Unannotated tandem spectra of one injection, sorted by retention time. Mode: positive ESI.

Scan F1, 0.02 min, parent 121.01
76.910 (3);
79.015 (4);
84.886 (4);
92.030 (9);
93.011 (100);
94.041 (29);
102.928 (27);
104.052 (11);
108.985 (3);
111.912 (10)

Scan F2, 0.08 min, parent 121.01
74.982 (2);
76.950 (2);
78.919 (6);
83.114 (2);
85.072 (6);
88.987 (1);
90.970 (6);
93.087 (100);
94.085 (30);
102.994 (22);
104.065 (12);
105.091 (4);
106.048 (3);
112.050 (14)

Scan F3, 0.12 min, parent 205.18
82.908 (2);
121.080 (1);
131.153 (4);
134.990 (2);
143.105 (2);
145.132 (1);
149.104 (6);
157.026 (3);
159.173 (4);
161.041 (3);
163.206 (4);
169.158 (1);
173.106 (1);
177.031 (14);
183.125 (2);
187.031 (11);
188.168 (100);
196.196 (2)

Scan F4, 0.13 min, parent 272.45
214.141 (29);
215.120 (100);
216.152 (27);
254.295 (4);
255.257 (1);
263.089 (2)

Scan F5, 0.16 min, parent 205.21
90.998 (1);
119.065 (1);
121.024 (1);
131.101 (4);
143.043 (1);
145.076 (1);
149.111 (4);
156.984 (2);
159.060 (5);
161.002 (3);
163.155 (5);
168.846 (1);
175.091 (1);
177.065 (10);
187.045 (10);
188.101 (100)

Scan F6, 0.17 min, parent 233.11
119.105 (4);
135.102 (5);
137.093 (11);
147.084 (48);
149.128 (4);
159.094 (5);
163.165 (11);
165.182 (4);
177.085 (22);
187.184 (10);
189.125 (8);
191.171 (41);
203.121 (3);
204.070 (3);
205.101 (100);
215.132 (66);
218.042 (20);
225.828 (4)

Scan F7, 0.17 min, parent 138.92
56.912 (24);
57.929 (4);
82.975 (5);
83.899 (3);
95.058 (33);
97.963 (10);
107.909 (14);
108.928 (6);
110.989 (90);
112.070 (12);
112.902 (12);
117.100 (21);
120.833 (100);
124.994 (17);
127.156 (9);
130.855 (1)

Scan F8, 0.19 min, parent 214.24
153.999 (3);
155.082 (6);
159.048 (12);
185.057 (9);
186.118 (6);
196.171 (2);
197.191 (14);
199.051 (100);
200.087 (2);
205.108 (1)

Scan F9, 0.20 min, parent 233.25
119.149 (5);
131.052 (2);
135.152 (4);
147.076 (46);
149.102 (4);
159.085 (5);
163.104 (12);
165.089 (5);
177.038 (23);
185.149 (2);
187.159 (10);
189.110 (8);
191.098 (39);
203.173 (4);
205.116 (100);
215.068 (63);
218.082 (22);
225.828 (5)

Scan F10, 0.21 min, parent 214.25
154.068 (2);
155.175 (4);
159.043 (12);
185.074 (9);
186.158 (5);
187.051 (1);
197.209 (11);
199.012 (100)

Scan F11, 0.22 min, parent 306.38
174.093 (14);
231.291 (1);
261.284 (1);
278.326 (1);
281.789 (75);
288.124 (3);
290.780 (100);
297.251 (2)

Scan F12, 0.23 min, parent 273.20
214.074 (30);
215.158 (98);
216.181 (41);
217.226 (3);
227.217 (2);
245.184 (2);
255.023 (100);
256.109 (1)

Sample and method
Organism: Pseudoalteromonas sp. OT59 and Penicillium citrinum
Acquired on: LTQ FT
Treatment: co-culture
Extract: n-butanol
Dataset: Interaction between Pseudoalteromonas sp OT59 and Penicillium citrinum
